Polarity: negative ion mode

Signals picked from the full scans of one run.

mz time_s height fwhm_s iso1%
685.981 82 1.1e2 8 -
440.038 82 6.5e1 6 -
164.894 82 5.6e1 30 -
246.938 82 5.3e1 26 -
1121.025 82 4.8e1 8 -
462.796 82 3.1e1 6 -
159.894 83 7.5e1 23 -
458.798 83 3.7e1 19 -
1251.397 85 9.4e1 6 63
363.994 85 5.7e1 5 -
306.074 86 2.7e2 6 -
799.040 86 1.4e2 8 -
272.089 86 1.2e2 5 -
361.997 86 1.0e2 6 -
551.015 86 1.0e2 7 -
669.078 86 1.0e2 5 -
254.978 86 7.3e1 8 -
623.977 86 6.2e1 8 -
338.068 86 5.6e1 9 -
671.075 86 5.6e1 5 -
359.995 86 5.6e1 4 -
1106.123 86 5.1e1 5 -
621.989 86 4.8e1 5 -
622.985 86 4.4e1 5 -
431.955 86 4.3e1 4 -
1688.447 86 2.9e1 5 -
801.034 87 1.1e2 7 -
625.981 87 8.6e1 6 -
1236.082 87 6.9e1 7 97
129.019 87 4.9e1 12 -
1099.151 88 5.1e2 4 40
540.054 88 4.1e2 4 19
111.007 88 3.7e2 12 10
796.035 88 9.4e1 4 -
1180.172 89 8.1e2 4 47
318.899 89 5.0e2 3 -
191.018 89 3.5e2 12 9
316.899 89 3.4e2 5 -
683.985 89 3.3e2 7 24
312.901 89 3.2e2 5 -
